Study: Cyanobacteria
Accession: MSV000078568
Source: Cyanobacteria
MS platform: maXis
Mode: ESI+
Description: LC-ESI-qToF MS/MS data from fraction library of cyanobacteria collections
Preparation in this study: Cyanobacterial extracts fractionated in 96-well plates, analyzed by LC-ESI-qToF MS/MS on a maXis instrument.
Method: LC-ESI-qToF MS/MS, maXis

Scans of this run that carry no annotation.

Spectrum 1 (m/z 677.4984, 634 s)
|Mass|Abundance|
|:-:|:-:|
|100.0750|5|
|146.1064|5|
|226.9455|6|
|245.0992|5|
|348.9041|5|
|377.3676|6|
|393.2917|5|
|430.2993|5|
|438.5062|5|
|441.1050|5|
|467.5451|6|
|605.7739|5|
|640.4047|5|
|673.5158|10|
|674.4700|6|
|674.5187|5|
|674.5803|6|
|677.4964|100|

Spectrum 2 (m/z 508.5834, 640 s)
|Mass|Abundance|
|:-:|:-:|
|256.2941|4|
|273.1380|4|
|280.0927|4|
|302.2493|5|
|310.3024|4|
|330.0842|4|
|377.2966|4|
|396.7595|4|
|397.1996|4|
|413.2695|4|
|461.4051|5|
|465.3725|4|
|469.3914|4|
|505.7258|5|
|506.4205|5|
|506.5563|4|
|506.5825|8|
|508.5783|100|

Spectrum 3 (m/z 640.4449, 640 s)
|Mass|Abundance|
|:-:|:-:|
|129.0621|10|
|142.0565|10|
|187.1316|9|
|190.9738|10|
|227.9593|10|
|371.1631|9|
|397.3266|9|
|430.9073|14|
|456.7525|10|
|492.3739|10|
|566.7708|10|
|581.1998|11|
|600.6296|9|
|625.4905|11|
|634.8889|10|
|638.3389|9|
|638.4728|18|
|640.4402|100|

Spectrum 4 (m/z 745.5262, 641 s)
|Mass|Abundance|
|:-:|:-:|
|197.0730|11|
|213.0736|6|
|228.1486|5|
|285.1296|13|
|343.2214|9|
|359.2166|7|
|369.2264|6|
|385.2262|5|
|388.2449|6|
|431.2601|6|
|503.2940|9|
|504.3062|10|
|517.3179|6|
|547.3400|5|
|574.3685|6|
|709.3782|100|
|710.3759|16|
|745.5168|51|

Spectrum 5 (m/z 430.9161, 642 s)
|Mass|Abundance|
|:-:|:-:|
|95.0349|6|
|97.0616|5|
|152.1388|6|
|158.9657|19|
|226.9503|100|
|252.8912|5|
|264.8706|6|
|294.9355|5|
|319.2838|5|
|362.9216|8|
|365.0548|7|
|390.3096|5|
|393.3551|5|
|428.2254|7|
|428.2954|6|
|429.2557|5|
|429.3063|15|
|429.3395|12|

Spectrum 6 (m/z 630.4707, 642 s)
|Mass|Abundance|
|:-:|:-:|
|144.0305|35|
|151.0238|36|
|195.1475|42|
|214.1632|39|
|226.9480|76|
|227.9663|38|
|243.1777|36|
|289.2467|36|
|362.9222|100|
|379.2221|33|
|430.9154|90|
|497.8499|36|
|507.3224|43|
|516.8215|33|
|565.3857|37|
|587.3701|34|
|628.8679|49|
|630.4677|91|

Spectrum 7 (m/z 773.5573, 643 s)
|Mass|Abundance|
|:-:|:-:|
|158.9632|18|
|226.9510|37|
|270.2230|10|
|305.1737|10|
|345.1508|11|
|374.0004|9|
|430.9150|12|
|451.3561|11|
|473.0772|20|
|498.8959|21|
|637.4426|10|
|645.3901|20|
|721.2567|10|
|769.5253|10|
|771.4708|21|
|771.4877|19|
|771.5037|15|
|773.5521|100|

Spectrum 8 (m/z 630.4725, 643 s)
|Mass|Abundance|
|:-:|:-:|
|95.0816|35|
|97.0578|38|
|158.9606|63|
|164.0849|36|
|175.1415|37|
|184.0821|46|
|193.0461|36|
|226.9504|81|
|236.1251|41|
|243.1808|39|
|252.1798|36|
|262.2117|38|
|309.2987|35|
|357.2785|57|
|362.9240|72|
|430.9202|100|
|628.4904|44|
|630.4639|81|

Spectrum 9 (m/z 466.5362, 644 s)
|Mass|Abundance|
|:-:|:-:|
|181.9524|4|
|186.1403|3|
|203.0251|3|
|208.1649|3|
|214.2554|4|
|242.2753|3|
|254.2767|3|
|284.8076|3|
|298.8869|4|
|336.2514|3|
|379.8665|3|
|398.6871|3|
|418.1500|4|
|429.1081|3|
|430.9158|3|
|447.4241|3|
|463.2868|3|
|466.5331|100|

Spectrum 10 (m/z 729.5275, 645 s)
|Mass|Abundance|
|:-:|:-:|
|158.9595|13|
|180.1073|7|
|226.9512|11|
|252.8752|9|
|320.8679|7|
|362.9333|8|
|437.2605|7|
|477.1319|8|
|545.1826|7|
|591.1495|8|
|601.3818|10|
|684.7836|7|
|685.4397|11|
|686.4293|8|
|687.4434|8|
|688.4474|9|
|727.5113|9|
|729.5257|100|

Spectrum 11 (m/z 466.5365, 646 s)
|Mass|Abundance|
|:-:|:-:|
|158.9628|3|
|184.1363|3|
|238.1729|3|
|243.2859|2|
|249.1833|2|
|270.2430|4|
|284.1364|2|
|292.1196|2|
|307.1885|2|
|349.1283|3|
|423.3596|2|
|429.5166|3|
|442.4619|2|
|462.9829|3|
|463.3342|2|
|464.3887|3|
|464.5184|3|
|466.5347|100|

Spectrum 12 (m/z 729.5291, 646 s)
|Mass|Abundance|
|:-:|:-:|
|226.9588|13|
|251.1634|9|
|252.8765|12|
|284.2136|9|
|320.8616|10|
|360.2383|11|
|457.8341|10|
|475.3340|12|
|524.8143|14|
|524.8462|15|
|525.9074|9|
|601.3772|21|
|602.3970|13|
|664.5243|9|
|686.4363|12|
|687.4376|10|
|727.4847|11|
|729.5260|100|

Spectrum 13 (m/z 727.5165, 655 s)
|Mass|Abundance|
|:-:|:-:|
|158.9693|5|
|226.9519|6|
|230.9343|4|
|416.9673|5|
|456.8513|7|
|492.7800|5|
|524.8265|8|
|566.8987|5|
|592.8307|6|
|685.4363|13|
|686.4331|15|
|686.4539|15|
|687.4389|6|
|709.5681|5|
|724.4981|6|
|725.4964|9|
|725.8630|5|
|727.5140|100|

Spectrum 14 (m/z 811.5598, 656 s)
|Mass|Abundance|
|:-:|:-:|
|146.1165|31|
|226.9501|100|
|301.0856|49|
|362.9197|46|
|374.1241|27|
|385.1758|40|
|385.2076|32|
|389.0533|23|
|480.2683|23|
|497.3074|34|
|569.2793|25|
|569.3285|62|
|571.3564|28|
|793.5620|26|
|794.6240|31|
|808.4960|27|
|809.4310|28|
|809.5339|60|

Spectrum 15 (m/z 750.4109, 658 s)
|Mass|Abundance|
|:-:|:-:|
|693.3437|4|
|695.3434|1|
|709.3794|100|
|710.3825|46|
|711.3791|54|
|712.3811|19|
|713.3825|3|
|750.4058|2|

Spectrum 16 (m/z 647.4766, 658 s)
|Mass|Abundance|
|:-:|:-:|
|153.0336|10|
|187.9609|11|
|226.9485|15|
|235.1286|10|
|243.1897|10|
|289.1632|10|
|378.9073|10|
|442.8685|13|
|495.5562|10|
|498.9026|12|
|579.4279|11|
|620.3861|10|
|644.0009|10|
|644.4783|19|
|644.5872|11|
|645.3962|12|
|645.4673|23|
|647.4738|100|

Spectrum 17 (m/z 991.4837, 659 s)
|Mass|Abundance|
|:-:|:-:|
|219.1810|4|
|226.9504|5|
|313.1849|3|
|315.2382|3|
|362.9249|4|
|409.1658|3|
|430.9003|4|
|438.4958|3|
|495.5714|4|
|566.8897|4|
|591.2758|5|
|862.4499|3|
|862.5961|3|
|870.5596|4|
|987.5939|4|
|987.6630|4|
|989.9308|3|
|991.4734|100|

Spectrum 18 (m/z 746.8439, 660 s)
|Mass|Abundance|
|:-:|:-:|
|653.3093|1|
|654.3115|1|
|693.3443|7|
|694.3469|4|
|695.3420|1|
|709.3784|100|
|710.3813|38|
|711.3763|21|
|744.5840|1|
|746.8398|1|

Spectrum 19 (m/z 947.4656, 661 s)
|Mass|Abundance|
|:-:|:-:|
|107.9741|19|
|209.1269|20|
|226.9469|100|
|242.9316|21|
|334.3072|19|
|334.3327|24|
|367.1253|27|
|368.3543|24|
|430.9169|45|
|481.2904|19|
|517.2458|19|
|566.9232|20|
|665.1980|20|
|681.4128|24|
|734.8028|19|
|806.7773|22|
|812.5522|22|
|812.8248|20|

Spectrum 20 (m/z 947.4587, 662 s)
|Mass|Abundance|
|:-:|:-:|
|226.9492|8|
|294.9380|2|
|303.2264|2|
|349.1451|3|
|404.9090|3|
|430.9046|3|
|438.5120|3|
|442.1205|2|
|494.5628|4|
|508.1869|2|
|635.8882|2|
|681.4131|3|
|682.4073|3|
|757.5064|3|
|811.5532|3|
|813.5330|3|
|945.5226|3|
|947.4480|100|

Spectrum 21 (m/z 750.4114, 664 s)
|Mass|Abundance|
|:-:|:-:|
|693.3451|3|
|694.3510|1|
|709.3788|100|
|710.3810|48|
|711.3788|59|
|712.3797|17|
|713.3819|3|
|750.4055|2|

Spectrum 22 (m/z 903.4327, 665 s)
|Mass|Abundance|
|:-:|:-:|
|198.9501|2|
|217.0913|3|
|226.9520|9|
|259.9280|3|
|345.1964|2|
|362.9295|7|
|419.2038|3|
|430.9066|3|
|448.2444|2|
|601.2859|3|
|625.2620|5|
|701.5450|3|
|702.8730|3|
|744.7603|3|
|770.8499|4|
|799.5399|4|
|830.2812|3|
|903.4220|100|

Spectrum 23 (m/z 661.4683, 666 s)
|Mass|Abundance|
|:-:|:-:|
|141.1689|7|
|173.1555|6|
|226.9538|9|
|272.2008|6|
|277.2398|5|
|294.9285|5|
|318.2744|5|
|349.1975|10|
|350.2043|7|
|351.2877|6|
|352.8450|7|
|583.1520|5|
|658.4336|5|
|658.8854|5|
|659.4545|7|
|659.5416|6|
|659.6097|7|
|661.4643|100|

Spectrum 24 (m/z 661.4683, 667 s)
|Mass|Abundance|
|:-:|:-:|
|130.9898|4|
|158.9627|4|
|226.9484|5|
|252.8726|4|
|313.2652|3|
|349.1946|17|
|350.1949|7|
|362.9331|5|
|380.2505|4|
|405.2145|3|
|510.5610|5|
|520.3395|4|
|549.0744|4|
|592.8055|3|
|618.4359|4|
|659.4797|6|
|659.6082|6|
|661.4640|100|

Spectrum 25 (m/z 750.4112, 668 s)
|Mass|Abundance|
|:-:|:-:|
|693.3461|4|
|694.3441|1|
|695.3512|1|
|709.3796|100|
|710.3835|45|
|711.3785|49|
|712.3817|15|
|713.3833|3|
|747.8494|1|
|750.4026|2|

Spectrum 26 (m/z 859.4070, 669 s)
|Mass|Abundance|
|:-:|:-:|
|158.9609|5|
|216.9249|4|
|226.9489|9|
|242.9247|7|
|253.8796|5|
|278.2250|4|
|286.9170|4|
|302.1295|5|
|336.9372|5|
|367.1836|4|
|438.5090|6|
|494.5361|5|
|494.5708|8|
|543.4261|4|
|600.4030|5|
|795.5255|6|
|857.6058|5|
|859.3981|100|

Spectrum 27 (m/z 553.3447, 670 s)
|Mass|Abundance|
|:-:|:-:|
|168.0608|2|
|235.0532|3|
|254.2967|2|
|263.1606|2|
|282.0001|3|
|284.3211|3|
|342.1087|2|
|437.3400|2|
|441.2177|12|
|441.2682|3|
|442.2181|5|
|497.2798|100|
|497.3843|2|
|498.2826|39|
|499.2877|7|
|515.2994|4|
|550.6303|5|
|553.3396|3|

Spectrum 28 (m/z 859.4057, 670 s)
|Mass|Abundance|
|:-:|:-:|
|226.9504|21|
|227.9473|6|
|291.1850|7|
|331.1905|7|
|388.8520|6|
|420.8981|9|
|456.8197|7|
|498.8939|7|
|516.5245|6|
|531.3304|6|
|548.1988|7|
|668.5739|6|
|675.1516|7|
|737.4805|7|
|793.5062|7|
|814.6158|7|
|855.7278|8|
|859.4006|100|

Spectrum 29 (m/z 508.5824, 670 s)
|Mass|Abundance|
|:-:|:-:|
|158.9629|5|
|214.1373|7|
|221.1164|5|
|256.2538|5|
|256.2946|8|
|266.2434|5|
|270.9831|4|
|271.3076|4|
|284.2993|5|
|296.2367|4|
|330.9805|5|
|362.9321|4|
|453.7789|4|
|469.3346|4|
|503.8782|4|
|505.8460|5|
|506.2489|4|
|508.5800|100|

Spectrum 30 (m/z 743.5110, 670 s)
|Mass|Abundance|
|:-:|:-:|
|133.1010|4|
|158.9662|4|
|226.9537|13|
|235.1265|6|
|301.1799|4|
|317.1970|4|
|497.2876|4|
|503.3021|4|
|572.4407|4|
|657.4680|8|
|679.4434|7|
|709.3814|24|
|710.3950|6|
|739.2327|4|
|740.5410|4|
|741.3516|5|
|741.6403|4|
|743.5068|100|

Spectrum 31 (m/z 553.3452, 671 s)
|Mass|Abundance|
|:-:|:-:|
|138.1635|6|
|268.2937|5|
|282.3114|6|
|373.2168|6|
|441.2144|12|
|442.2195|7|
|467.7455|5|
|486.9126|5|
|488.4686|5|
|496.9422|5|
|497.2802|100|
|498.2829|38|
|499.2891|6|
|515.2831|12|
|516.2809|7|
|550.6331|10|
|551.4242|8|
|551.6305|7|

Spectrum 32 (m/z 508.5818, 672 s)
|Mass|Abundance|
|:-:|:-:|
|212.0051|4|
|216.9252|4|
|238.9019|5|
|240.2666|4|
|247.0396|6|
|256.3011|8|
|270.3171|5|
|282.3215|6|
|284.2964|5|
|309.1003|4|
|342.1282|5|
|371.1625|10|
|388.8343|5|
|421.7893|4|
|431.8140|7|
|464.5097|7|
|491.0498|4|
|508.5825|100|

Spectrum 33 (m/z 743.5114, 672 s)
|Mass|Abundance|
|:-:|:-:|
|226.9493|23|
|235.1323|16|
|315.2296|11|
|321.1052|10|
|335.2311|9|
|366.0954|10|
|404.9319|10|
|443.3089|9|
|509.3893|12|
|545.4163|10|
|604.9744|10|
|674.9612|11|
|684.5353|9|
|709.3892|17|
|713.5504|11|
|739.5423|11|
|741.4568|12|
|743.5078|100|

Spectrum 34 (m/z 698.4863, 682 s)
|Mass|Abundance|
|:-:|:-:|
|203.1627|9|
|214.1514|10|
|226.9488|45|
|243.1777|13|
|249.1232|12|
|331.1754|10|
|362.9300|18|
|430.9142|33|
|471.3279|9|
|521.8250|9|
|527.9443|10|
|566.8898|12|
|585.2454|11|
|621.4833|10|
|629.5275|9|
|636.4630|11|
|695.4069|10|
|698.4839|100|

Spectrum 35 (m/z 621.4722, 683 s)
|Mass|Abundance|
|:-:|:-:|
|138.0306|6|
|198.0613|7|
|211.0663|8|
|223.1319|9|
|291.2079|9|
|309.1724|6|
|312.1601|6|
|407.2703|8|
|522.6022|9|
|548.4022|7|
|550.4763|6|
|603.4570|7|
|618.4273|7|
|618.4724|22|
|618.5126|16|
|619.4384|15|
|619.4728|15|
|621.4652|100|

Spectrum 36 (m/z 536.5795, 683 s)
|Mass|Abundance|
|:-:|:-:|
|146.1138|7|
|194.8642|6|
|226.9512|8|
|270.2816|7|
|284.3009|11|
|286.3476|7|
|336.9312|7|
|428.0236|8|
|429.4166|7|
|471.8002|11|
|494.5381|7|
|497.3350|6|
|533.3212|6|
|533.4523|9|
|533.8097|7|
|534.4581|8|
|534.5822|10|
|536.5793|100|

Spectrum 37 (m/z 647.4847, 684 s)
|Mass|Abundance|
|:-:|:-:|
|195.0921|6|
|206.0677|6|
|226.9523|13|
|253.8860|7|
|271.0839|7|
|358.8712|7|
|410.2947|7|
|422.0083|6|
|509.3961|6|
|549.4001|6|
|598.5318|7|
|644.4811|7|
|644.5162|11|
|644.5955|10|
|645.4630|27|
|645.5038|8|
|645.5919|9|
|647.4813|100|

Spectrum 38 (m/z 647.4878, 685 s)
|Mass|Abundance|
|:-:|:-:|
|158.9633|5|
|161.1003|5|
|175.9880|6|
|226.9481|17|
|307.9071|5|
|332.8037|5|
|430.9162|8|
|446.9019|7|
|447.8965|10|
|508.5390|6|
|643.5478|7|
|644.5042|11|
|644.5978|13|
|645.3281|5|
|645.4721|14|
|645.5479|10|
|645.5936|7|
|647.4844|100|

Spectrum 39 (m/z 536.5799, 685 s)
|Mass|Abundance|
|:-:|:-:|
|207.0943|8|
|227.9485|8|
|268.3124|9|
|284.2968|12|
|289.9088|8|
|312.8759|8|
|320.1810|8|
|325.8041|9|
|381.4467|10|
|453.7841|10|
|471.3375|8|
|489.8047|8|
|493.5494|9|
|533.4218|9|
|534.3881|8|
|534.5712|8|
|534.8331|12|
|536.5835|100|

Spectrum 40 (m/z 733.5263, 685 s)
|Mass|Abundance|
|:-:|:-:|
|158.9665|26|
|167.0737|9|
|199.8161|10|
|221.1811|9|
|226.9523|37|
|245.2274|10|
|362.9262|14|
|430.9104|15|
|481.2183|9|
|495.5744|9|
|513.9122|9|
|522.5936|9|
|566.8901|13|
|729.5277|17|
|730.5389|14|
|731.4756|10|
|731.6076|9|
|733.5182|100|

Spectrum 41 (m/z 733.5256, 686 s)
|Mass|Abundance|
|:-:|:-:|
|146.1186|12|
|158.9626|19|
|167.0091|11|
|226.9522|29|
|227.9632|12|
|255.2865|11|
|268.9286|11|
|343.1877|13|
|362.9271|19|
|430.9088|50|
|432.9235|11|
|495.5687|18|
|514.3268|12|
|698.4888|23|
|729.5150|13|
|730.4818|12|
|731.4656|14|
|733.5173|100|

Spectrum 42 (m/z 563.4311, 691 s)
|Mass|Abundance|
|:-:|:-:|
|121.1034|8|
|158.9641|24|
|226.9500|100|
|294.9421|11|
|313.2416|8|
|344.8968|8|
|362.9254|71|
|404.4214|8|
|430.9141|54|
|456.7202|7|
|493.4451|8|
|497.2804|8|
|560.4358|10|
|560.4992|8|
|560.5635|12|
|561.4190|42|
|561.4954|9|
|563.4250|98|

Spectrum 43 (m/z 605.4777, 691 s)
|Mass|Abundance|
|:-:|:-:|
|118.0931|7|
|200.9475|10|
|211.2396|9|
|226.9503|9|
|227.9541|13|
|281.0506|7|
|310.2686|6|
|478.4054|6|
|508.5367|8|
|520.5881|7|
|531.3881|7|
|549.3577|7|
|562.5778|7|
|602.4714|11|
|603.4020|19|
|603.4463|36|
|603.5008|10|
|605.4712|100|

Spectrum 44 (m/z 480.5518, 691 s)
|Mass|Abundance|
|:-:|:-:|
|121.0662|11|
|121.1012|10|
|143.0313|15|
|175.9394|8|
|256.2699|8|
|264.1712|7|
|276.9387|8|
|341.1332|6|
|342.1670|8|
|345.7401|7|
|363.3681|9|
|411.0688|7|
|443.3234|7|
|447.2840|9|
|463.1785|7|
|464.5074|7|
|478.2400|7|
|480.5495|100|

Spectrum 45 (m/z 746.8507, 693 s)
|Mass|Abundance|
|:-:|:-:|
|226.9478|8|
|263.1504|6|
|383.2602|6|
|430.9319|8|
|472.8889|8|
|495.3089|5|
|624.4589|5|
|693.3448|12|
|693.3580|7|
|708.5536|5|
|709.1509|6|
|709.3793|100|
|709.5151|7|
|710.3857|61|
|711.3792|24|
|743.5105|6|
|744.8327|11|
|746.8510|25|

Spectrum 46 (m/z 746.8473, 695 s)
|Mass|Abundance|
|:-:|:-:|
|158.9660|8|
|235.1340|7|
|265.9509|5|
|393.2099|6|
|404.9150|6|
|494.5170|5|
|494.5723|8|
|495.5798|6|
|521.2255|8|
|522.5789|7|
|580.8486|5|
|693.3441|8|
|709.3790|100|
|710.3846|26|
|711.3801|16|
|744.5215|10|
|744.8203|5|
|746.8462|26|

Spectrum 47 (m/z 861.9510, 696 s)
|Mass|Abundance|
|:-:|:-:|
|226.9484|5|
|285.8120|5|
|297.1234|5|
|337.1926|4|
|369.3948|4|
|385.3156|5|
|414.1898|5|
|449.8003|5|
|457.8180|7|
|494.5649|100|
|494.7101|5|
|494.8651|6|
|495.5663|57|
|496.5769|14|
|537.3460|5|
|687.4977|5|
|725.2560|7|
|859.5711|7|

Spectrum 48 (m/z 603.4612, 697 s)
|Mass|Abundance|
|:-:|:-:|
|54.9581|2|
|146.1231|2|
|188.2199|2|
|226.9526|2|
|291.1969|3|
|353.2145|2|
|362.9279|2|
|365.9558|2|
|397.3235|2|
|480.5533|2|
|582.5223|2|
|600.4713|3|
|600.5099|3|
|600.5602|2|
|601.4059|3|
|601.4440|5|
|601.8657|2|
|603.4572|100|

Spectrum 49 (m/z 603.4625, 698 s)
|Mass|Abundance|
|:-:|:-:|
|226.9484|3|
|258.1725|2|
|266.2912|2|
|291.1920|2|
|292.1996|2|
|313.2769|2|
|336.9261|1|
|362.9133|3|
|396.3727|2|
|442.9925|2|
|468.9752|2|
|570.3277|2|
|599.8763|2|
|600.4853|2|
|601.2078|2|
|601.3832|3|
|601.4481|6|
|603.4583|100|

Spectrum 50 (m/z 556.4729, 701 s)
|Mass|Abundance|
|:-:|:-:|
|215.1072|4|
|216.9267|5|
|226.9500|5|
|235.1985|4|
|352.7958|6|
|352.8952|7|
|353.9009|6|
|379.2756|4|
|488.7690|5|
|508.5396|11|
|509.5372|7|
|513.2565|4|
|553.3837|11|
|553.8767|6|
|554.4752|4|
|554.5462|4|
|554.5854|5|
|556.4667|100|

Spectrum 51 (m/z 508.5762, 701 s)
|Mass|Abundance|
|:-:|:-:|
|77.9939|6|
|133.0659|6|
|135.0593|6|
|135.0778|6|
|174.1414|5|
|192.2140|6|
|226.9512|6|
|235.1314|6|
|256.2626|10|
|257.2748|5|
|284.2933|21|
|285.3005|5|
|320.1159|5|
|327.2488|6|
|369.8958|5|
|505.8076|6|
|506.5624|10|
|508.5718|100|

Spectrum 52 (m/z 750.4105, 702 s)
|Mass|Abundance|
|:-:|:-:|
|69.0501|8|
|158.9685|13|
|207.1057|8|
|681.4515|10|
|693.3470|22|
|709.3797|85|
|710.3814|94|
|711.3773|100|
|712.3708|29|
|713.4607|8|
|717.4802|8|
|746.5609|10|
|746.7944|10|
|746.8494|22|
|747.5319|35|
|747.7077|9|
|747.8414|19|
|748.5362|23|

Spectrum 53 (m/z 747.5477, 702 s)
|Mass|Abundance|
|:-:|:-:|
|146.1111|6|
|205.0799|6|
|226.9530|14|
|243.1738|5|
|273.1390|5|
|307.1034|6|
|320.2156|6|
|475.3227|5|
|653.3039|7|
|693.3523|15|
|695.3369|6|
|709.3801|100|
|710.3786|45|
|711.3755|40|
|712.3856|5|
|743.5795|7|
|745.5306|11|
|745.8297|8|

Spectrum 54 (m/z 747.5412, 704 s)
|Mass|Abundance|
|:-:|:-:|
|221.1955|10|
|269.0035|6|
|278.3046|7|
|420.8883|7|
|424.2597|9|
|430.9159|9|
|573.1830|6|
|653.3057|9|
|693.3519|8|
|709.3763|100|
|709.4697|9|
|710.3883|47|
|711.3748|26|
|712.3875|7|
|744.5265|7|
|745.5157|7|
|745.5559|11|
|747.5413|36|

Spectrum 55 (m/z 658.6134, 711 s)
|Mass|Abundance|
|:-:|:-:|
|189.0959|6|
|207.1299|6|
|216.9397|8|
|221.1167|6|
|249.1491|8|
|252.8719|9|
|267.1765|8|
|281.1787|7|
|290.1875|6|
|306.2512|6|
|320.8589|9|
|411.3235|7|
|439.2191|6|
|558.5558|6|
|624.6149|9|
|634.6985|8|
|656.5068|7|
|658.6121|100|

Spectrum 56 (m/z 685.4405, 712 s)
|Mass|Abundance|
|:-:|:-:|
|684.6215|1|
|685.4340|100|

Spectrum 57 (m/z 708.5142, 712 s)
|Mass|Abundance|
|:-:|:-:|
|226.9430|14|
|383.1325|9|
|439.1948|38|
|440.1989|11|
|495.2628|96|
|496.2686|40|
|496.6620|8|
|497.2638|16|
|551.3234|74|
|552.3332|18|
|607.3977|22|
|608.3828|10|
|609.3975|9|
|663.4474|62|
|664.4564|35|
|665.4515|20|
|705.5060|9|
|708.5130|100|

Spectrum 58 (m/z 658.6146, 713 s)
|Mass|Abundance|
|:-:|:-:|
|123.0803|5|
|174.1256|5|
|181.0855|4|
|221.1152|5|
|264.1708|5|
|273.1437|5|
|309.2697|5|
|321.8632|5|
|334.2558|6|
|335.2502|5|
|418.8364|5|
|426.2538|5|
|479.8206|5|
|495.2615|9|
|551.0844|5|
|607.3829|6|
|656.4761|7|
|658.6061|100|

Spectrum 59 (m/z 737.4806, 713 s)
|Mass|Abundance|
|:-:|:-:|
|158.9616|8|
|197.0817|4|
|226.9500|22|
|255.1397|4|
|263.1302|4|
|294.9368|4|
|362.9206|9|
|430.9149|8|
|465.2276|4|
|494.5699|4|
|498.8940|5|
|603.4830|4|
|671.5535|4|
|733.5532|4|
|734.6992|4|
|735.4827|10|
|735.5333|10|
|737.4709|100|

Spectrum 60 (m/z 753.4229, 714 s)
|Mass|Abundance|
|:-:|:-:|
|184.8867|6|
|226.9508|11|
|249.1533|7|
|424.2746|7|
|499.3145|7|
|685.4302|100|
|686.4296|50|
|687.4380|14|
|689.4435|8|
|693.3431|10|
|709.3755|44|
|710.3793|52|
|711.3745|51|
|712.0584|7|
|712.3766|24|
|726.4095|14|
|751.5714|11|
|753.4200|15|
